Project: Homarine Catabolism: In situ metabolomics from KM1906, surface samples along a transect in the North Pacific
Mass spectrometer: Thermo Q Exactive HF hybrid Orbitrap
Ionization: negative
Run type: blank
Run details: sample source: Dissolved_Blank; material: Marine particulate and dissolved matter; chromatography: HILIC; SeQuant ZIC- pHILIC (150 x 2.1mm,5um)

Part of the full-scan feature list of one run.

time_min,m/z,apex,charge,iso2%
17.44,61.037,6.7e4,-,-
17.44,61.036,5.9e4,-,-
17.44,113.060,5.9e4,-,-
17.47,115.003,6.5e4,-,-
17.47,61.027,6.2e4,-,-
17.49,225.004,8.6e4,-,-
17.49,259.921,6.5e4,-,-
17.49,109.941,5.3e4,-,-
17.50,398.873,8.7e4,-,-
17.50,215.083,5.5e4,-,-
17.50,157.086,5.0e4,-,-
17.52,163.062,3.1e5,-,-
17.52,95.024,2.8e5,-,-
17.52,152.046,8.9e4,-,-
17.54,232.924,2.1e5,-,-
17.54,90.009,1.6e5,-,-
17.54,174.954,1.0e5,-,-
17.54,146.097,6.6e4,-,-
17.54,150.937,5.3e4,-,-
17.54,123.986,4.4e4,-,-
17.55,122.967,2.1e5,-,-
17.55,166.957,1.5e5,-,-
17.57,234.932,9.8e4,-,-
17.57,89.023,8.2e4,-,-
17.57,155.946,6.1e4,-,-
17.58,175.062,1.8e5,-,-
17.58,201.078,9.0e4,-,-
17.58,108.039,4.7e4,-,-
17.60,228.932,2.2e5,-,-
17.60,173.957,1.5e5,-,-
17.61,414.876,8.5e4,-,-
17.61,310.902,8.3e4,-,-
17.61,156.954,6.8e4,-,-
17.61,165.078,6.4e4,-,-
17.63,81.045,2.0e5,-,-
17.63,222.915,1.5e5,-,-
17.63,69.008,9.9e4,-,-
17.63,100.039,8.1e4,-,-
17.63,71.013,7.5e4,-,-
17.63,228.050,6.4e4,-,-
17.63,107.049,5.6e4,-,-
17.66,211.912,2.8e5,-,-
17.66,212.240,1.4e5,-,-
17.66,346.873,7.2e4,-,-
17.66,235.953,7.1e4,-,-
17.66,61.970,7.0e4,-,-
17.66,152.035,4.9e4,-,-
17.68,228.089,5.6e4,-,-
17.68,158.126,5.2e4,-,-
17.69,335.902,9.5e4,-,-
17.69,165.019,7.3e4,-,-
17.69,164.046,6.4e4,-,-
17.69,110.024,5.1e4,-,-
17.71,322.848,1.3e5,-,-
17.71,161.046,1.0e5,-,-
17.71,95.975,8.8e4,-,-
17.71,216.089,7.7e4,-,-
17.71,138.030,6.5e4,-,-
17.72,400.826,9.9e4,-,-
17.72,174.946,8.0e4,-,-
17.74,173.046,1.1e5,-,-
17.75,133.059,6.4e4,-,-
17.77,279.847,1.0e5,-,-
17.78,420.843,2.6e5,-,-
17.78,378.844,2.4e5,-,-
17.78,276.848,7.6e4,-,-
17.78,115.003,5.9e4,-,-
17.78,139.050,5.5e4,-,-
17.78,112.998,5.0e4,-,-
17.80,212.235,2.4e5,-,-
17.80,522.755,2.3e5,-,-
17.80,544.737,1.8e5,-,-
17.80,268.856,1.4e5,-,-
17.80,61.009,1.1e5,-,-
17.80,566.719,9.0e4,-,-
17.80,434.839,8.5e4,-,-
17.80,157.011,8.2e4,-,-
17.80,341.869,7.3e4,-,-
17.80,84.019,6.6e4,-,-
17.80,124.029,4.8e4,-,-
17.82,394.846,3.0e5,-,-
17.82,376.836,1.3e5,-,-
17.82,298.859,1.3e5,-,-
17.82,160.051,1.2e5,-,-
17.82,198.078,1.2e5,-,-
17.82,152.046,1.0e5,-,-
17.83,65.997,1.8e5,-,-
17.83,140.046,1.2e5,-,-
17.83,124.053,4.4e4,-,-
17.85,271.865,3.0e5,-,-
17.85,137.940,1.5e5,-,-
17.85,538.813,9.0e4,-,-
17.85,316.832,6.2e4,-,-
17.85,98.955,5.4e4,-,-
17.85,252.915,5.0e4,-,-
17.86,342.866,1.9e5,-,-
17.86,200.986,9.1e4,-,-
17.86,442.825,7.4e4,-,-
17.88,270.926,8.5e4,-,-
17.88,388.820,7.8e4,-,-
17.88,107.049,6.4e4,-,-
17.89,77.968,6.0e4,-,-
17.91,166.061,1.1e5,-,-
17.92,152.035,5.0e4,-,-
17.96,456.821,8.3e4,-,-
17.96,117.091,7.8e4,-,-
17.96,244.976,7.6e4,-,-
17.96,115.003,6.3e4,-,-
17.96,215.083,5.2e4,-,-
17.97,118.040,3.3e5,-,-
17.97,66.009,2.3e5,-,-
17.97,93.008,1.8e5,-,-
17.97,164.046,1.5e5,-,-
17.97,160.051,1.4e5,-,-
17.97,173.083,1.3e5,-,-
17.97,146.072,1.2e5,-,-
17.97,134.071,1.1e5,-,-
17.97,201.078,1.1e5,-,-
17.97,133.059,1.0e5,-,-
17.97,96.008,9.9e4,-,-
17.97,150.030,9.1e4,-,-
17.97,133.040,8.7e4,-,-
17.97,135.055,8.5e4,-,-
17.97,127.050,7.9e4,-,-
17.97,193.073,6.5e4,-,-
17.97,74.993,5.7e4,-,-
17.99,360.889,5.0e4,-,-
18.00,212.131,1.3e5,-,-
18.00,116.024,8.1e4,-,-
18.00,169.086,5.5e4,-,-
18.00,87.019,5.3e4,-,-
18.00,174.946,5.2e4,-,-
18.00,99.044,5.0e4,-,-
18.00,123.960,4.3e4,-,-
18.02,237.124,7.0e4,-,-
18.02,161.082,6.3e4,-,-
18.04,235.121,6.4e4,-,-
18.04,256.236,6.0e4,-,-
18.05,204.989,2.0e5,-,-
18.05,63.961,6.6e4,-,-
18.05,293.176,5.2e4,-,-
18.05,112.998,5.0e4,-,-
18.07,96.056,8.1e4,-,-
18.07,280.903,7.5e4,-,-
18.07,283.630,7.4e4,-,-
18.07,61.036,6.0e4,-,-
18.07,103.039,4.7e4,-,-
18.08,88.003,8.4e4,-,-
18.08,143.071,7.3e4,-,-
18.08,110.043,5.5e4,-,-
18.10,220.936,9.9e4,-,-
18.10,194.960,7.7e4,-,-
18.10,123.019,5.8e4,-,-
18.10,233.924,5.0e4,-,-
18.10,150.970,4.9e4,-,-
18.12,89.023,1.1e5,-,-
18.12,297.917,7.1e4,-,-
18.12,184.937,6.2e4,-,-
18.13,61.002,2.0e5,-,-
18.13,91.980,4.4e4,-,-
18.15,61.027,6.1e4,-,-
18.15,146.024,5.7e4,-,-
18.15,292.892,5.7e4,-,-
18.15,420.855,5.4e4,-,-
18.15,134.071,4.9e4,-,-
18.15,121.043,4.5e4,-,-
18.16,117.018,8.1e4,-,-
18.16,99.044,6.1e4,-,-
18.16,300.904,6.0e4,-,-
18.18,61.969,6.0e4,-,-
18.19,212.235,2.6e5,-,-
18.19,107.037,5.8e4,-,-
18.21,227.042,1.1e5,-,-
18.21,78.966,5.9e4,-,-
18.21,84.019,5.6e4,-,-
18.21,93.017,4.9e4,-,-
18.24,66.009,2.5e5,-,-
18.24,184.062,9.0e4,-,-
18.24,96.056,6.6e4,-,-
18.26,89.013,5.5e4,-,-
18.26,224.971,5.5e4,-,-
18.26,61.027,5.0e4,-,-
18.27,172.007,5.1e4,-,-
18.29,117.091,6.7e4,-,-
18.30,158.925,2.6e5,-,-
18.30,110.043,9.2e4,-,-
18.30,384.804,7.6e4,-,-
18.30,112.998,7.1e4,-,-
18.30,215.082,6.2e4,-,-
18.32,183.102,7.2e4,-,-
18.32,206.163,6.7e4,-,-
18.32,169.086,6.2e4,-,-
18.33,340.840,2.2e5,-,-
18.33,87.019,5.6e4,-,-
18.33,150.937,5.0e4,-,-
18.35,362.822,1.1e5,-,-
18.35,174.946,5.6e4,-,-
18.38,212.016,1.2e5,-,-
18.40,134.035,2.7e5,-,-
18.40,95.975,8.9e4,-,-
